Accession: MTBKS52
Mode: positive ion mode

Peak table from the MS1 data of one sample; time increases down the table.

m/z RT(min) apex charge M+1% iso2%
522.506 13.98 1.3e1 - - -
241.889 13.99 2.1e1 - - -
505.255 14.00 6.9e1 - - -
440.414 14.00 1.5e1 - - -
144.984 14.00 1.4e1 - - -
182.964 14.00 7.1e1 - - -
113.966 14.01 2.3e1 - - -
526.424 14.01 1.3e1 - - -
244.890 14.01 1.1e1 - - -
165.990 14.02 1.8e1 - - -
492.467 14.02 1.6e1 - - -
538.530 14.02 1.3e1 - - -
552.540 14.02 1.3e1 - - -
614.462 14.02 1.1e1 - - -
241.881 14.03 2.8e1 - - -
578.552 14.03 2.1e1 - - -
158.963 14.04 2.2e1 - - -
154.966 14.04 2.0e1 - - -
575.395 14.04 1.4e1 - - -
795.550 14.04 1.4e1 - - -
536.528 14.04 1.2e1 - - -
186.978 14.05 5.5e1 - - -
223.990 14.05 5.0e1 - - -
243.885 14.05 4.6e1 - - -
115.963 14.05 3.5e1 - - -
284.907 14.05 1.8e1 - - -
602.555 14.07 1.3e1 - - -
492.445 14.07 1.3e1 - - -
140.998 14.08 4.2e1 - - -
138.972 14.08 2.3e1 - - -
101.510 14.08 1.5e1 - - -
622.621 14.08 1.1e1 - - -
355.289 14.09 2.4e1 - - -
454.438 14.09 1.8e1 - - -
594.603 14.09 1.7e1 - - -
399.309 14.10 2.5e1 - - -
452.425 14.10 2.2e1 - - -
101.011 14.10 1.4e1 - - -
443.334 14.11 3.6e1 - - -
468.459 14.11 1.4e1 - - -
595.595 14.11 1.1e1 - - -
165.993 14.12 2.3e1 - - -
512.522 14.13 1.2e1 - - -
751.520 14.13 1.1e1 - - -
115.967 14.14 2.9e1 - - -
466.432 14.14 2.0e1 - - -
518.469 14.14 1.5e1 - - -
478.439 14.14 1.4e1 1 50 -
355.281 14.15 2.1e1 - - -
279.234 14.16 3.6e1 - - -
110.018 14.16 2.5e1 - - -
140.993 14.16 5.1e1 - - -
335.158 14.16 2.3e1 - - -
243.884 14.17 5.0e1 - - -
141.958 14.17 2.8e1 - - -
100.011 14.17 2.6e1 - - -
552.549 14.17 1.9e1 - - -
186.979 14.18 4.4e1 - - -
452.426 14.18 2.6e1 - - -
707.470 14.18 1.4e1 - - -
245.880 14.19 2.0e1 - - -
562.534 14.19 1.8e1 - - -
478.431 14.20 1.8e1 - - -
156.988 14.20 1.3e1 - - -
443.333 14.21 2.8e1 - - -
154.971 14.21 2.4e1 - - -
538.527 14.21 1.8e1 - - -
594.601 14.21 1.5e1 - - -
117.959 14.21 1.7e1 - - -
622.621 14.21 1.5e1 - - -
624.644 14.21 1.3e1 - - -
440.423 14.21 1.3e1 - - -
574.545 14.21 1.2e1 - - -
223.987 14.22 5.0e1 - - -
243.888 14.22 4.7e1 - - -
142.988 14.22 2.2e1 - - -
377.320 14.22 1.1e1 - - -
101.007 14.23 1.3e1 - - -
531.386 14.24 2.6e1 - - -
550.546 14.24 1.4e1 - - -
576.558 14.25 1.9e1 - - -
244.888 14.26 1.3e1 - - -
101.511 14.26 1.1e1 - - -
551.525 14.27 1.1e1 - - -
616.588 14.27 1.8e1 - - -
224.988 14.27 1.4e1 - - -
630.601 14.27 1.3e1 - - -
575.420 14.28 2.1e1 - - -
606.601 14.28 1.7e1 - - -
608.617 14.28 1.5e1 - - -
632.613 14.28 1.4e1 - - -
153.964 14.28 1.2e1 - - -
141.980 14.29 5.7e1 - - -
284.908 14.29 1.8e1 - - -
534.499 14.29 1.4e1 - - -
481.447 14.29 1.3e1 - - -
115.965 14.30 3.2e1 - - -
564.545 14.30 2.4e1 - - -
546.502 14.30 1.8e1 - - -
113.968 14.30 1.7e1 - - -
137.961 14.30 1.6e1 - - -
223.992 14.31 6.0e1 - - -
580.565 14.31 2.1e1 - - -
518.465 14.31 1.7e1 - - -
165.987 14.31 1.7e1 - - -
283.239 14.31 1.1e1 - - -
502.445 14.32 1.6e1 - - -
610.613 14.32 1.5e1 - - -
495.475 14.32 1.3e1 - - -
291.894 14.32 1.1e1 - - -
443.338 14.32 3.1e1 - - -
100.012 14.32 2.4e1 - - -
526.434 14.32 2.1e1 - - -
606.592 14.32 2.0e1 - - -
454.448 14.32 1.8e1 - - -
508.485 14.32 1.5e1 - - -
560.515 14.32 1.3e1 - - -
530.465 14.33 1.4e1 - - -
492.455 14.34 2.4e1 - - -
154.968 14.34 2.1e1 - - -
554.553 14.34 1.4e1 - - -
476.414 14.34 1.2e1 - - -
145.957 14.35 4.0e1 - - -
443.329 14.36 4.4e1 - - -
522.492 14.36 1.8e1 - - -
467.432 14.36 1.3e1 - - -
487.355 14.37 4.4e1 - - -
142.992 14.37 2.3e1 - - -
622.628 14.37 1.9e1 - - -
101.071 14.38 3.3e1 - - -
590.567 14.38 1.5e1 - - -
125.972 14.38 1.5e1 - - -
674.660 14.38 1.2e1 - - -
141.978 14.38 5.6e1 - - -
284.911 14.38 2.4e1 - - -
165.982 14.38 1.7e1 - - -
502.436 14.38 1.3e1 - - -
494.470 14.39 2.4e1 - - -
504.447 14.39 1.7e1 - - -
223.990 14.40 4.9e1 - - -
634.622 14.40 1.9e1 - - -
562.528 14.40 1.7e1 - - -
101.506 14.40 1.3e1 - - -
112.515 14.41 3.4e1 - - -
580.579 14.41 2.5e1 - - -
137.965 14.41 1.8e1 - - -
456.460 14.41 1.7e1 - - -
602.565 14.41 1.5e1 - - -
593.576 14.41 1.5e1 - - -
444.352 14.41 1.5e1 - - -
506.477 14.42 2.3e1 - - -
518.475 14.42 1.6e1 - - -
245.881 14.43 2.2e1 - - -
101.963 14.43 1.2e1 - - -
482.461 14.43 2.7e1 - - -
522.506 14.43 2.2e1 - - -
624.632 14.43 1.2e1 - - -
466.435 14.44 2.7e1 - - -
564.544 14.44 2.3e1 - - -
678.681 14.45 1.4e1 - - -
492.453 14.46 2.6e1 - - -
576.537 14.46 2.0e1 - - -
142.993 14.46 1.9e1 - - -
183.960 14.46 1.6e1 - - -
516.452 14.46 1.3e1 - - -
224.995 14.47 1.3e1 - - -
536.507 14.49 2.6e1 - - -
506.469 14.49 2.4e1 - - -
101.006 14.49 1.2e1 - - -
243.884 14.49 5.5e1 - - -
186.984 14.49 3.9e1 - - -
367.195 14.49 2.4e1 - - -
630.592 14.49 1.9e1 - - -
634.631 14.49 1.7e1 - - -
454.441 14.49 1.6e1 - - -
544.485 14.49 1.3e1 - - -
469.439 14.49 1.3e1 - - -
538.535 14.50 2.9e1 - - -
552.551 14.50 2.8e1 - - -
550.529 14.50 2.6e1 - - -
468.454 14.50 2.5e1 - - -
534.500 14.50 2.4e1 - - -
245.887 14.50 2.3e1 - - -
606.594 14.51 3.1e1 - - -
480.455 14.51 2.9e1 - - -
604.589 14.51 2.7e1 - - -
524.512 14.51 2.2e1 - - -
241.881 14.51 1.9e1 - - -
490.431 14.51 1.4e1 - - -
141.956 14.52 3.0e1 - - -
466.441 14.52 2.9e1 - - -
564.530 14.52 2.8e1 - - -
568.574 14.52 2.2e1 - - -
141.987 14.53 3.8e1 - - -
648.654 14.53 1.8e1 - - -
632.604 14.53 1.6e1 - - -
243.886 14.54 5.7e1 - - -
566.562 14.54 3.1e1 - - -
552.542 14.54 2.3e1 - - -
574.547 14.54 1.6e1 - - -
